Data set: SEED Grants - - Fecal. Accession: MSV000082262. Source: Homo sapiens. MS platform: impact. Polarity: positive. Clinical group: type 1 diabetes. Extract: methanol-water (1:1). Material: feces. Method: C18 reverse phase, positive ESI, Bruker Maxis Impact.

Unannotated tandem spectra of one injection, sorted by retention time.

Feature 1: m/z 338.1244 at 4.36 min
• 85.0312 → 18
• 93.0747 → 16
• 105.0753 → 18
• 131.0915 → 19
• 133.1067 → 26
• 147.0887 → 18
• 147.1236 → 13
• 151.0827 → 14
• 161.1056 → 13
• 165.0983 → 13
• 167.0777 → 21
• 335.1998 → 48
• 336.2057 → 100
• 338.1231 → 28

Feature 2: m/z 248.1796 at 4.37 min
• 69.0727 → 19
• 79.0589 → 9
• 83.0896 → 12
• 93.0743 → 26
• 95.0891 → 16
• 97.0691 → 25
• 107.0901 → 32
• 109.1057 → 23
• 111.0849 → 22
• 111.1215 → 15
• 135.1228 → 100
• 153.1345 → 56
• 171.1457 → 13
• 231.1507 → 10

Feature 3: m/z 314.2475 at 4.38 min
• 85.0323 → 100
• 105.0380 → 41
• 107.0900 → 7
• 109.1062 → 12
• 133.1073 → 7
• 135.1230 → 6
• 144.1086 → 14
• 149.0665 → 91
• 149.1027 → 5
• 150.0690 → 7
• 153.1349 → 11
• 253.1545 → 7
• 255.1717 → 12
• 314.2470 → 24

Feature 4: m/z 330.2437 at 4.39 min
• 105.0378 → 24
• 121.1070 → 2
• 125.0654 → 7
• 127.1178 → 2
• 144.1450 → 11
• 149.0664 → 100
• 150.0706 → 4
• 163.1191 → 3
• 181.1303 → 3
• 184.1419 → 2
• 191.1148 → 2
• 209.1268 → 15
• 277.1936 → 2
• 295.2068 → 2

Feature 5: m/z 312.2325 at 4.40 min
• 81.0733 → 6
• 85.0323 → 100
• 95.0532 → 6
• 105.0378 → 14
• 109.1059 → 4
• 123.1219 → 7
• 133.1058 → 5
• 144.1080 → 15
• 145.1100 → 4
• 149.0670 → 28
• 149.1028 → 4
• 151.1176 → 9
• 253.1548 → 11
• 312.2330 → 16

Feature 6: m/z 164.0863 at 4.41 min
• 77.0424 → 22
• 78.0442 → 1
• 79.0571 → 1
• 84.9635 → 1
• 95.0536 → 28
• 96.0566 → 3
• 105.0395 → 100
• 106.0432 → 11

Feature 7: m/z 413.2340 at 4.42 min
• 107.0898 → 11
• 123.0867 → 9
• 125.1021 → 10
• 133.1065 → 9
• 149.0660 → 18
• 149.1023 → 10
• 153.0979 → 8
• 163.1193 → 9
• 167.1129 → 10
• 209.1283 → 8
• 410.2783 → 12
• 411.2204 → 37
• 411.2907 → 13
• 413.2347 → 100

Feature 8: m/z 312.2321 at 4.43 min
• 81.0741 → 6
• 85.0319 → 100
• 86.0353 → 5
• 105.0379 → 22
• 107.0896 → 5
• 123.0859 → 4
• 123.1207 → 6
• 125.0640 → 4
• 133.1077 → 6
• 144.1088 → 14
• 149.0661 → 45
• 151.1188 → 9
• 253.1547 → 14
• 312.2321 → 17

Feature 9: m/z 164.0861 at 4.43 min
• 77.0422 → 22
• 78.0469 → 2
• 95.0533 → 30
• 96.0569 → 3
• 105.0389 → 100
• 106.0434 → 11
• 107.0909 → 1

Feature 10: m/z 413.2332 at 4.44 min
• 99.0483 → 8
• 105.0378 → 18
• 135.0860 → 6
• 145.0560 → 8
• 149.0662 → 100
• 149.1025 → 11
• 153.0982 → 7
• 163.1185 → 6
• 233.1137 → 6
• 351.1588 → 6
• 410.2777 → 7
• 411.2210 → 22
• 411.2861 → 8
• 413.2324 → 21

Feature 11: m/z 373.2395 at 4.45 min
• 93.0746 → 29
• 97.1061 → 26
• 107.0895 → 25
• 119.0908 → 29
• 123.0851 → 21
• 125.1019 → 41
• 149.0665 → 100
• 151.0832 → 21
• 153.0976 → 23
• 155.1136 → 23
• 161.1048 → 20
• 165.0978 → 20
• 209.1287 → 25
• 217.1534 → 26

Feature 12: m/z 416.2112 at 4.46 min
• 99.0483 → 13
• 105.0387 → 15
• 107.0898 → 5
• 123.0859 → 5
• 125.1010 → 7
• 145.0547 → 6
• 149.0659 → 100
• 149.1023 → 5
• 150.0696 → 12
• 153.0978 → 5
• 193.0946 → 6
• 209.1269 → 4
• 233.1142 → 6
• 414.3554 → 76

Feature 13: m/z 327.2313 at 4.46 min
• 93.0745 → 27
• 95.0893 → 32
• 125.0650 → 45
• 127.1178 → 28
• 135.0877 → 26
• 145.1057 → 28
• 148.0833 → 42
• 149.0656 → 45
• 151.1174 → 25
• 158.1606 → 100
• 163.1188 → 58
• 181.1301 → 28
• 209.1261 → 81
• 325.2109 → 24

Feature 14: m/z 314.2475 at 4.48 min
• 81.0741 → 3
• 85.0321 → 100
• 86.0351 → 3
• 105.0383 → 18
• 109.1052 → 6
• 144.1084 → 15
• 149.0668 → 45
• 150.0687 → 5
• 153.1341 → 9
• 157.0571 → 13
• 171.1459 → 4
• 179.0784 → 5
• 255.1709 → 22
• 314.2470 → 24

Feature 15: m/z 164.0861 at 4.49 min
• 77.0423 → 19
• 78.0448 → 2
• 95.0530 → 21
• 96.0564 → 2
• 105.0390 → 100
• 106.0430 → 9

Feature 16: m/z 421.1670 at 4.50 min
• 95.0890 → 7
• 109.1058 → 18
• 114.0705 → 43
• 125.1014 → 9
• 133.1086 → 7
• 151.1192 → 14
• 155.1130 → 16
• 173.1253 → 10
• 229.1550 → 25
• 261.1221 → 7
• 293.2247 → 17
• 335.1979 → 8
• 419.2605 → 100
• 421.1668 → 75

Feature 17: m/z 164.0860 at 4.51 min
• 77.0422 → 19
• 78.0448 → 1
• 95.0530 → 23
• 96.0570 → 2
• 105.0390 → 100
• 106.0427 → 9

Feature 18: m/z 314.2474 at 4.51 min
• 85.0321 → 100
• 86.0353 → 5
• 105.0382 → 14
• 135.1231 → 4
• 144.1089 → 14
• 149.0667 → 33
• 153.1345 → 11
• 157.0572 → 15
• 171.1464 → 6
• 179.0782 → 5
• 227.1278 → 5
• 255.1258 → 4
• 255.1708 → 24
• 314.2472 → 30

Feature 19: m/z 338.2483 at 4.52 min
• 79.0573 → 10
• 85.0320 → 100
• 93.0738 → 13
• 107.0898 → 10
• 114.0712 → 11
• 135.1223 → 11
• 144.1078 → 17
• 149.1400 → 25
• 157.0558 → 16
• 159.1221 → 9
• 177.1357 → 10
• 279.1714 → 44
• 280.1743 → 8
• 338.2492 → 53

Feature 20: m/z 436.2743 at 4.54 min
• 83.0888 → 25
• 97.1054 → 22
• 111.0847 → 22
• 125.1015 → 56
• 157.0928 → 50
• 171.1090 → 31
• 175.1043 → 40
• 189.1205 → 51
• 213.1216 → 71
• 227.1380 → 100
• 231.1332 → 93
• 245.1495 → 99
• 383.2232 → 25
• 401.2362 → 28

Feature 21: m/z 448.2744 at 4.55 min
• 123.0853 → 54
• 125.1016 → 46
• 151.0809 → 23
• 171.1091 → 22
• 189.1217 → 28
• 227.1379 → 100
• 237.1596 → 66
• 243.1332 → 27
• 245.1497 → 52
• 335.1985 → 97
• 377.2107 → 17
• 393.2433 → 33
• 413.2363 → 25
• 433.2765 → 19

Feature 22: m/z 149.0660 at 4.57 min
• 77.0421 → 19
• 95.0526 → 34
• 105.0398 → 100
• 106.0396 → 7
• 149.0668 → 17

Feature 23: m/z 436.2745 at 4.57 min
• 83.0892 → 16
• 111.0852 → 19
• 125.1012 → 38
• 157.0929 → 38
• 171.1093 → 27
• 175.1039 → 24
• 189.1204 → 37
• 213.1215 → 84
• 227.1376 → 100
• 228.1412 → 16
• 231.1325 → 55
• 245.1492 → 59
• 383.2240 → 25
• 401.2356 → 45

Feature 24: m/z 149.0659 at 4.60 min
• 77.0419 → 32
• 95.0528 → 26
• 105.0394 → 100
• 105.0751 → 4
• 106.0380 → 8
• 149.0652 → 18

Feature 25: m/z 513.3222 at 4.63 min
• 85.0314 → 20
• 119.0899 → 7
• 130.0915 → 17
• 133.1064 → 8
• 144.1073 → 11
• 165.0976 → 100
• 166.1006 → 8
• 261.1211 → 13
• 277.0953 → 8
• 333.2213 → 15
• 511.2770 → 9
• 511.3068 → 9
• 511.3441 → 8
• 513.3213 → 57

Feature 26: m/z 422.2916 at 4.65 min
• 97.1047 → 41
• 114.0706 → 17
• 125.1009 → 100
• 153.0969 → 16
• 171.1083 → 47
• 189.1198 → 75
• 217.1522 → 67
• 227.1369 → 74
• 245.1483 → 87
• 369.2418 → 28
• 387.2541 → 92
• 388.2569 → 22
• 419.2585 → 30
• 420.2612 → 20

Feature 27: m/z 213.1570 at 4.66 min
• 77.0396 → 9
• 79.0585 → 2
• 81.0732 → 5
• 91.0580 → 3
• 93.0741 → 4
• 95.0530 → 13
• 105.0379 → 100
• 105.0746 → 2
• 106.0400 → 8
• 107.0898 → 3
• 135.1247 → 2
• 149.0654 → 55
• 150.0684 → 4
• 199.0700 → 2

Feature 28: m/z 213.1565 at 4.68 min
• 77.0425 → 7
• 81.0735 → 3
• 91.0570 → 2
• 93.0735 → 2
• 95.0528 → 13
• 105.0374 → 100
• 105.0734 → 2
• 106.0402 → 10
• 107.0881 → 3
• 119.0887 → 2
• 131.0897 → 2
• 133.1066 → 3
• 149.0654 → 39
• 150.0677 → 5

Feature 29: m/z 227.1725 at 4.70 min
• 77.0416 → 9
• 81.0723 → 8
• 93.0736 → 6
• 99.0475 → 9
• 105.0373 → 100
• 105.0729 → 7
• 106.0394 → 8
• 107.0902 → 6
• 109.0695 → 7
• 109.1045 → 10
• 123.0846 → 11
• 149.0648 → 65
• 150.0694 → 9
• 151.1168 → 7

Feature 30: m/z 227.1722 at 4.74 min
• 79.0568 → 7
• 93.0735 → 7
• 95.0526 → 11
• 95.0891 → 7
• 97.0675 → 7
• 105.0370 → 99
• 106.0408 → 15
• 107.0879 → 9
• 109.1036 → 10
• 123.0842 → 9
• 133.1042 → 9
• 149.0647 → 100
• 150.0696 → 12
• 151.1168 → 10

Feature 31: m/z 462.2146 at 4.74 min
• 121.1042 → 1
• 125.1005 → 2
• 149.1017 → 2
• 153.0968 → 2
• 163.1167 → 1
• 209.1246 → 100
• 210.1278 → 14
• 213.1205 → 2
• 227.1362 → 2
• 251.1370 → 42
• 252.1399 → 8
• 261.1185 → 2
• 269.1485 → 3
• 459.2571 → 3

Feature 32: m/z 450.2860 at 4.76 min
• 97.1043 → 19
• 107.0887 → 7
• 125.1002 → 50
• 126.1033 → 6
• 153.0960 → 6
• 171.1076 → 32
• 189.1187 → 48
• 190.1221 → 6
• 227.1359 → 86
• 228.1388 → 12
• 245.1471 → 100
• 246.1507 → 13
• 397.2375 → 15
• 415.2478 → 19

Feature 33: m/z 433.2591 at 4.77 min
• 105.0375 → 13
• 125.1002 → 28
• 133.1050 → 21
• 149.0647 → 69
• 171.1073 → 15
• 175.1180 → 55
• 189.1183 → 23
• 227.1357 → 41
• 235.1414 → 100
• 236.1434 → 14
• 245.1464 → 35
• 255.2197 → 13
• 377.1713 → 14
• 431.2571 → 12

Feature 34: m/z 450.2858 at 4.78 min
• 97.1042 → 20
• 107.0888 → 7
• 125.1000 → 52
• 126.1036 → 6
• 153.0957 → 7
• 171.1074 → 33
• 189.1186 → 49
• 190.1220 → 6
• 227.1356 → 86
• 228.1392 → 12
• 245.1467 → 100
• 246.1503 → 16
• 397.2361 → 16
• 415.2477 → 19

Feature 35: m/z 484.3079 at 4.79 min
• 114.0697 → 4
• 135.1210 → 4
• 141.0228 → 19
• 145.1055 → 9
• 147.1216 → 6
• 159.1227 → 6
• 173.1391 → 7
• 199.1549 → 6
• 215.1865 → 15
• 255.2195 → 100
• 256.2231 → 23
• 273.2310 → 50
• 274.2339 → 13
• 291.2422 → 5

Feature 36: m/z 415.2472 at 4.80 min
• 97.1033 → 42
• 107.0890 → 41
• 125.1001 → 88
• 147.1225 → 32
• 153.0966 → 35
• 155.1114 → 28
• 167.1124 → 48
• 171.1077 → 46
• 189.1187 → 52
• 227.1350 → 51
• 341.2596 → 100
• 342.2628 → 33
• 412.3362 → 26
• 415.2449 → 40

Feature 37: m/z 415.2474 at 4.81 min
• 97.1034 → 38
• 107.0887 → 36
• 125.0997 → 100
• 133.1052 → 22
• 135.0846 → 22
• 153.0962 → 30
• 167.1122 → 31
• 171.1080 → 30
• 189.1187 → 45
• 209.1247 → 21
• 227.1348 → 56
• 341.2592 → 49
• 412.3357 → 21
• 415.2432 → 34

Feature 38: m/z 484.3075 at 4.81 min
• 114.0694 → 9
• 141.0226 → 25
• 145.1059 → 11
• 147.1219 → 9
• 159.0346 → 6
• 159.1224 → 10
• 173.1373 → 8
• 199.1541 → 7
• 215.1876 → 11
• 255.2193 → 100
• 256.2227 → 22
• 273.2305 → 49
• 274.2337 → 12
• 481.2590 → 6

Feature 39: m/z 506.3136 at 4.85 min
• 121.1050 → 12
• 125.0994 → 14
• 163.1170 → 18
• 171.1074 → 13
• 181.1281 → 18
• 189.1176 → 20
• 227.1353 → 100
• 228.1389 → 15
• 245.1465 → 91
• 246.1507 → 16
• 283.1644 → 13
• 301.1746 → 25
• 471.2751 → 31
• 503.3148 → 18

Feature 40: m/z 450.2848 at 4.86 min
• 97.1039 → 19
• 107.0885 → 7
• 125.0998 → 47
• 126.1031 → 5
• 153.0957 → 6
• 171.1070 → 27
• 189.1180 → 40
• 227.1351 → 100
• 228.1388 → 15
• 245.1464 → 57
• 246.1497 → 9
• 397.2353 → 17
• 415.2469 → 28
• 416.2503 → 7

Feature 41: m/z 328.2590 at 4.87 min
• 81.0719 → 7
• 85.0308 → 78
• 93.0729 → 6
• 105.0365 → 33
• 107.0885 → 8
• 123.0837 → 10
• 135.0839 → 6
• 144.1062 → 17
• 149.0642 → 100
• 149.1016 → 7
• 209.0644 → 6
• 269.1840 → 11
• 293.1875 → 6
• 328.2610 → 29

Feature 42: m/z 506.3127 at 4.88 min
• 125.0998 → 20
• 163.1169 → 14
• 181.1286 → 20
• 189.1183 → 22
• 227.1351 → 100
• 228.1385 → 15
• 245.1466 → 93
• 246.1497 → 16
• 267.1658 → 15
• 301.1746 → 25
• 471.2743 → 24
• 503.2788 → 15
• 503.3127 → 24
• 504.3190 → 16

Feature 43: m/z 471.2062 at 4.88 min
• 149.1009 → 9
• 153.0949 → 10
• 167.1125 → 13
• 233.0863 → 29
• 245.0779 → 22
• 261.1180 → 100
• 262.1217 → 18
• 263.0879 → 26
• 301.1057 → 19
• 468.2475 → 9
• 468.2784 → 9
• 469.2519 → 13
• 469.2927 → 14
• 471.2052 → 25

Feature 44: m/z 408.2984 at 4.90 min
• 114.0694 → 100
• 115.0718 → 5
• 151.1161 → 7
• 165.1323 → 5
• 179.1483 → 7
• 277.2244 → 22
• 278.2287 → 4
• 292.2373 → 5
• 295.2366 → 69
• 296.2404 → 13
• 405.2390 → 5
• 406.2453 → 4
• 406.2857 → 10
• 408.2989 → 17

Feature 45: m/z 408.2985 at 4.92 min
• 109.1034 → 4
• 114.0691 → 100
• 115.0716 → 6
• 133.1031 → 4
• 151.1165 → 6
• 165.1316 → 4
• 179.1489 → 9
• 277.2250 → 19
• 278.2264 → 4
• 295.2361 → 60
• 296.2398 → 14
• 405.2372 → 3
• 406.2835 → 6
• 408.2981 → 11

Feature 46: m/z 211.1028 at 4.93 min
• 77.0410 → 6
• 79.0565 → 3
• 83.0507 → 2
• 91.0559 → 3
• 93.0717 → 1
• 95.0509 → 11
• 95.0886 → 2
• 105.0367 → 100
• 105.0729 → 1
• 106.0407 → 6
• 107.0872 → 2
• 135.0830 → 1
• 149.0638 → 50
• 150.0679 → 3

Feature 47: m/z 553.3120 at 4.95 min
• 85.0307 → 21
• 122.0298 → 5
• 130.0895 → 14
• 144.1056 → 15
• 145.1059 → 5
• 183.0703 → 5
• 184.0776 → 7
• 274.1187 → 8
• 290.2208 → 8
• 331.2004 → 17
• 335.1934 → 5
• 550.3303 → 7
• 551.3359 → 30
• 553.3121 → 100

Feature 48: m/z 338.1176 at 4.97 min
• 85.0310 → 73
• 95.0878 → 18
• 99.0469 → 28
• 105.0370 → 22
• 119.0875 → 16
• 121.1044 → 16
• 133.1051 → 17
• 135.0850 → 24
• 149.0637 → 100
• 170.1946 → 26
• 200.1717 → 24
• 318.2502 → 19
• 336.2593 → 25
• 338.1174 → 28

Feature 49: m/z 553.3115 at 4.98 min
• 85.0307 → 27
• 125.0991 → 11
• 130.0888 → 12
• 144.1055 → 14
• 255.2190 → 13
• 273.2281 → 20
• 290.2198 → 16
• 319.2360 → 26
• 331.1992 → 18
• 335.1923 → 28
• 550.3221 → 24
• 550.3910 → 16
• 551.3356 → 88
• 553.3118 → 100

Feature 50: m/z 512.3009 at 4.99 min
• 121.1039 → 15
• 133.1048 → 6
• 147.1206 → 8
• 159.1211 → 6
• 255.2179 → 32
• 256.2219 → 8
• 273.2288 → 38
• 274.2329 → 9
• 283.2137 → 6
• 301.2249 → 29
• 302.2267 → 7
• 319.2365 → 100
• 320.2392 → 23
• 509.3214 → 8

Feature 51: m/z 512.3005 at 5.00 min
• 121.1035 → 18
• 133.1049 → 9
• 145.1050 → 7
• 147.1207 → 10
• 159.1212 → 7
• 255.2175 → 37
• 256.2228 → 8
• 273.2285 → 40
• 274.2326 → 11
• 301.2245 → 34
• 302.2286 → 8
• 319.2360 → 100
• 320.2392 → 25
• 509.3233 → 10

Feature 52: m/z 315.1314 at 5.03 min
• 81.0710 → 3
• 93.0720 → 3
• 95.0884 → 4
• 97.0671 → 3
• 105.0357 → 53
• 107.0875 → 4
• 119.0887 → 3
• 121.1058 → 3
• 133.1038 → 5
• 149.0634 → 100
• 150.0670 → 9
• 163.0792 → 15
• 164.0829 → 3
• 296.2672 → 6

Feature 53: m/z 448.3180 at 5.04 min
• 133.0672 → 14
• 145.1050 → 36
• 147.1204 → 13
• 149.0635 → 13
• 149.1364 → 17
• 193.1253 → 12
• 199.1533 → 13
• 309.2662 → 100
• 310.2701 → 29
• 333.1044 → 49
• 337.2621 → 30
• 355.2736 → 53
• 356.2761 → 13
• 448.3178 → 14

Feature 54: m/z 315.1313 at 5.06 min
• 81.0722 → 3
• 105.0357 → 70
• 105.0702 → 2
• 106.0389 → 3
• 107.0877 → 3
• 119.0885 → 3
• 133.1027 → 3
• 135.1198 → 5
• 141.1304 → 5
• 145.1058 → 3
• 149.0635 → 100
• 150.0667 → 12
• 163.0787 → 27
• 164.0826 → 5

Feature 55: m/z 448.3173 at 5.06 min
• 133.0676 → 15
• 133.1044 → 13
• 145.1044 → 42
• 147.1203 → 15
• 149.0629 → 22
• 149.1361 → 19
• 199.1536 → 16
• 201.1694 → 13
• 309.2659 → 100
• 310.2686 → 31
• 333.1035 → 18
• 337.2615 → 25
• 355.2729 → 48
• 448.3153 → 14

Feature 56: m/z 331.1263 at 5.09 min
• 85.0301 → 2
• 95.0863 → 1
• 105.0357 → 32
• 105.0721 → 1
• 106.0396 → 2
• 107.0879 → 1
• 121.0311 → 17
• 122.0356 → 1
• 149.0631 → 100
• 150.0665 → 11
• 153.0945 → 1
• 165.0586 → 17
• 166.0621 → 2
• 279.2015 → 2

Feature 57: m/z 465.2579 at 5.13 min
• 89.0615 → 3
• 105.0359 → 15
• 125.0986 → 3
• 149.0268 → 30
• 149.0630 → 100
• 150.0667 → 8
• 193.0904 → 5
• 227.1327 → 5
• 233.0846 → 5
• 241.1490 → 5
• 277.0748 → 3
• 429.2578 → 4
• 463.2788 → 7
• 465.2577 → 36

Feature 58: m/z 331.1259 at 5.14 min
• 93.0712 → 1
• 95.0507 → 1
• 95.0869 → 2
• 105.0358 → 28
• 106.0397 → 2
• 107.0880 → 1
• 121.0306 → 13
• 122.0336 → 1
• 125.0994 → 1
• 133.1042 → 1
• 147.1196 → 1
• 149.0629 → 100
• 150.0662 → 10
• 165.0578 → 13

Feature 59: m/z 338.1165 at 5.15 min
• 105.0368 → 18
• 107.0885 → 21
• 109.0675 → 33
• 113.0624 → 47
• 131.0887 → 16
• 137.0993 → 21
• 149.0629 → 100
• 157.0898 → 19
• 165.0932 → 42
• 177.0944 → 21
• 203.1117 → 15
• 294.2146 → 15
• 336.1967 → 26
• 338.1161 → 53

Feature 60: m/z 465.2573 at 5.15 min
• 114.0677 → 8
• 125.0998 → 10
• 145.1034 → 7
• 147.1199 → 7
• 149.0266 → 18
• 149.0629 → 61
• 155.1107 → 7
• 193.0902 → 7
• 227.1348 → 11
• 249.1161 → 7
• 403.2279 → 7
• 463.2418 → 52
• 463.2789 → 75
• 465.2587 → 100

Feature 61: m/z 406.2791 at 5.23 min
• 109.1027 → 4
• 114.0682 → 100
• 115.0698 → 4
• 125.0986 → 5
• 151.1148 → 61
• 152.1185 → 9
• 177.1318 → 7
• 275.2050 → 6
• 277.2222 → 4
• 278.1929 → 8
• 293.2176 → 56
• 294.2220 → 13
• 295.2332 → 18
• 306.1881 → 5

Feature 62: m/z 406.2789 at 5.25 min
• 95.0874 → 4
• 109.1040 → 5
• 114.0683 → 100
• 125.0968 → 5
• 137.0983 → 5
• 151.1149 → 63
• 152.1184 → 7
• 177.1316 → 7
• 227.1319 → 6
• 275.2057 → 6
• 278.1934 → 7
• 293.2177 → 48
• 294.2214 → 12
• 295.2317 → 12

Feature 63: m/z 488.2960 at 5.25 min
• 107.0879 → 5
• 125.0986 → 13
• 135.1193 → 15
• 145.1039 → 7
• 163.1149 → 30
• 171.1048 → 8
• 181.1258 → 9
• 189.1161 → 12
• 209.1216 → 10
• 227.1329 → 100
• 228.1359 → 14
• 245.1435 → 34
• 283.1594 → 12
• 453.2581 → 20

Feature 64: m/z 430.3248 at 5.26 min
• 99.0464 → 45
• 123.0827 → 49
• 125.0984 → 100
• 127.1141 → 49
• 133.1034 → 47
• 149.0987 → 49
• 155.1091 → 58
• 163.1154 → 56
• 165.1298 → 62
• 189.1297 → 53
• 207.1399 → 56
• 227.1317 → 61
• 377.2758 → 51
• 387.1774 → 63

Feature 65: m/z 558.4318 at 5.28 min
• 117.0928 → 94
• 125.0990 → 57
• 143.1077 → 31
• 153.0940 → 40
• 155.1100 → 52
• 165.0937 → 36
• 175.1360 → 100
• 209.1581 → 30
• 227.1345 → 31
• 233.1794 → 32
• 261.1148 → 94
• 323.1898 → 35
• 555.3063 → 51
• 556.3248 → 43

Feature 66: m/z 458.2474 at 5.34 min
• 105.0349 → 21
• 125.0977 → 8
• 149.0619 → 100
• 150.0652 → 11
• 153.0938 → 5
• 159.0675 → 8
• 163.0782 → 33
• 173.0834 → 8
• 193.0899 → 6
• 227.1333 → 9
• 233.0834 → 8
• 261.1155 → 5
• 347.1158 → 5
• 455.2391 → 8

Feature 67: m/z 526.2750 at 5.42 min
• 141.0203 → 23
• 165.0939 → 8
• 191.1096 → 28
• 205.1252 → 31
• 217.1247 → 9
• 245.1574 → 22
• 287.2053 → 100
• 288.2083 → 19
• 367.1472 → 7
• 463.2413 → 34
• 464.2439 → 10
• 523.2993 → 12
• 523.3295 → 11
• 524.3294 → 7

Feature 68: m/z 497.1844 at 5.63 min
• 89.0604 → 3
• 97.1012 → 2
• 133.0869 → 3
• 149.0609 → 2
• 153.0938 → 1
• 233.0807 → 32
• 234.0837 → 4
• 261.1126 → 6
• 277.0707 → 2
• 283.1771 → 2
• 381.0997 → 30
• 382.1024 → 6
• 495.3011 → 3
• 497.1844 → 100

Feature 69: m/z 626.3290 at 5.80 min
• 125.0969 → 8
• 171.1032 → 4
• 189.1129 → 8
• 211.0954 → 31
• 227.1291 → 24
• 228.1328 → 6
• 415.2390 → 8
• 437.2188 → 100
• 438.2212 → 22
• 439.2274 → 5
• 623.0364 → 25
• 623.3453 → 9
• 624.0392 → 6
• 626.3287 → 100

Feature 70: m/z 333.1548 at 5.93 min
• 105.0336 → 26
• 106.0373 → 2
• 149.0602 → 100
• 150.0637 → 14

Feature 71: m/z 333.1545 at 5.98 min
• 105.0337 → 33
• 106.0370 → 3
• 149.0603 → 100
• 150.0636 → 15

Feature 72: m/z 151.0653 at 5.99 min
• 77.0390 → 25
• 78.0423 → 2
• 95.0492 → 31
• 96.0525 → 3
• 105.0353 → 100
• 106.0383 → 12
• 107.0389 → 1
• 149.0601 → 16

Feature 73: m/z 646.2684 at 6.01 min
• 105.0336 → 2
• 149.0601 → 100
• 150.0635 → 11
• 315.1245 → 12
• 316.1280 → 3
• 332.1512 → 3
• 337.1066 → 93
• 338.1089 → 2

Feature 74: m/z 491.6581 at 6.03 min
• 105.0335 → 41
• 149.0601 → 65
• 150.0636 → 7
• 179.0022 → 4
• 197.0131 → 7
• 215.0236 → 11
• 267.0547 → 7
• 285.0652 → 10
• 334.0984 → 100
• 335.1012 → 13
• 371.0828 → 13
• 389.0932 → 10
• 475.1095 → 30
• 476.1127 → 8

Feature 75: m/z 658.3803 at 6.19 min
• 125.0954 → 11
• 163.1124 → 11
• 189.1118 → 12
• 227.1274 → 67
• 228.1315 → 9
• 337.1064 → 13
• 339.2511 → 100
• 340.2542 → 23
• 397.2217 → 23
• 415.2330 → 17
• 453.2481 → 23
• 454.2545 → 11
• 623.3490 → 11
• 655.2945 → 11

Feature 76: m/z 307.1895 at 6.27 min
• 109.0646 → 5
• 122.0577 → 6
• 122.9826 → 6
• 123.0804 → 5
• 125.0966 → 7
• 147.0834 → 5
• 164.1067 → 100
• 165.1097 → 13
• 192.1382 → 45
• 262.2166 → 8
• 263.2151 → 5
• 288.1963 → 5
• 290.2111 → 11
• 307.1868 → 7

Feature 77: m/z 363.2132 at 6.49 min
• 95.0865 → 11
• 105.0317 → 95
• 106.0362 → 22
• 133.1027 → 13
• 163.0751 → 100
• 164.0773 → 61
• 209.1109 → 9
• 217.0758 → 9
• 243.0964 → 10
• 361.2343 → 99
• 363.2133 → 52

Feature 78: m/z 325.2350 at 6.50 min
• 98.9838 → 38
• 105.0324 → 4
• 110.9833 → 19
• 137.0000 → 14
• 138.9779 → 60
• 156.9893 → 100
• 167.0835 → 4
• 195.0808 → 4
• 197.0106 → 4
• 213.0506 → 9
• 215.0212 → 4
• 223.0725 → 6
• 323.1817 → 7
• 325.2336 → 5

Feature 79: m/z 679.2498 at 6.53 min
• 335.1891 → 1
• 335.2162 → 1
• 337.1034 → 100
• 338.1068 → 21
• 339.1085 → 2
• 365.1346 → 60
• 366.1380 → 14
• 367.1407 → 2
• 677.4235 → 1

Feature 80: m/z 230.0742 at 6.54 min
• 77.0381 → 5
• 95.0470 → 11
• 105.0332 → 97
• 106.0361 → 5
• 116.9997 → 4
• 149.0602 → 26
• 150.0583 → 3
• 160.9907 → 10
• 179.0009 → 24
• 197.0111 → 64
• 198.0145 → 3
• 215.0228 → 100
• 216.0226 → 4

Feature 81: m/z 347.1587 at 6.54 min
• 91.0540 → 6
• 95.0493 → 6
• 95.0858 → 5
• 105.0331 → 100
• 106.0357 → 49
• 107.0372 → 8
• 149.0574 → 6
• 151.1100 → 7
• 163.0745 → 44
• 164.0770 → 47
• 165.0817 → 21
• 215.0216 → 7
• 345.1938 → 8
• 347.1594 → 6

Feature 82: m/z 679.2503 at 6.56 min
• 335.1862 → 1
• 335.2209 → 1
• 337.1036 → 100
• 338.1068 → 22
• 339.1087 → 3
• 365.1348 → 60
• 366.1384 → 15
• 367.1409 → 2
• 677.4006 → 1

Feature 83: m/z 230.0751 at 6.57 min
• 77.0378 → 3
• 95.0502 → 10
• 105.0327 → 100
• 106.0310 → 3
• 116.9982 → 4
• 149.0594 → 24
• 160.9904 → 12
• 178.9998 → 34
• 197.0111 → 47
• 198.0157 → 3
• 215.0209 → 68
• 216.0262 → 4

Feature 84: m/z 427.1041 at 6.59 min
• 105.0326 → 100
• 147.1160 → 11
• 160.9899 → 13
• 163.0742 → 53
• 163.1118 → 8
• 179.0012 → 27
• 197.0108 → 40
• 198.0157 → 8
• 215.0220 → 60
• 365.1353 → 92
• 399.1126 → 10
• 419.1738 → 18
• 425.2116 → 10
• 427.1050 → 65

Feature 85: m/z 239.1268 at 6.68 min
• 77.0374 → 4
• 95.0483 → 9
• 105.0326 → 100
• 106.0374 → 7
• 160.9883 → 8
• 163.0737 → 13
• 179.0012 → 17
• 197.0109 → 24
• 214.9882 → 4
• 215.0215 → 46
• 216.0223 → 4
• 233.0310 → 4
• 237.1834 → 3

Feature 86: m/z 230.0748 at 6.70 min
• 77.0382 → 8
• 95.0485 → 6
• 105.0332 → 95
• 106.0358 → 4
• 149.0592 → 8
• 160.9907 → 19
• 163.0746 → 3
• 178.9996 → 37
• 180.0038 → 3
• 197.0110 → 69
• 198.0121 → 3
• 211.0269 → 3
• 215.0215 → 100
• 216.0267 → 3

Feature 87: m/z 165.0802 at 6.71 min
• 77.0381 → 22
• 78.0425 → 1
• 95.0482 → 29
• 96.0518 → 2
• 105.0343 → 100
• 106.0366 → 8
• 163.0749 → 1

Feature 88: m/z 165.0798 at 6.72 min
• 77.0381 → 22
• 78.0421 → 1
• 95.0482 → 31
• 96.0517 → 2
• 105.0341 → 100
• 106.0373 → 9
• 163.0748 → 2

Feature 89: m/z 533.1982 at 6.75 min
• 105.0323 → 86
• 163.0741 → 100
• 164.0780 → 10
• 215.0216 → 14
• 301.1086 → 31
• 362.1262 → 79
• 363.1290 → 11
• 381.1008 → 13
• 399.1096 → 56
• 400.1127 → 13
• 503.1354 → 83
• 504.1391 → 25
• 521.1462 → 32
• 522.1491 → 10

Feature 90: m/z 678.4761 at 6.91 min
• 87.0465 → 11
• 89.0622 → 54
• 121.0682 → 28
• 124.0841 → 11
• 131.0738 → 10
• 133.0897 → 100
• 147.0845 → 14
• 165.0959 → 19
• 177.1177 → 50
• 221.1452 → 18
• 247.2136 → 64
• 248.2164 → 13
• 291.2413 → 54
• 292.2444 → 12

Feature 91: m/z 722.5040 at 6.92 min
• 87.0463 → 11
• 89.0621 → 47
• 121.0678 → 20
• 133.0898 → 100
• 147.0850 → 14
• 155.1042 → 11
• 165.0960 → 18
• 175.1019 → 11
• 177.1176 → 55
• 221.1453 → 19
• 247.2134 → 59
• 248.2172 → 10
• 291.2411 → 55
• 292.2448 → 12
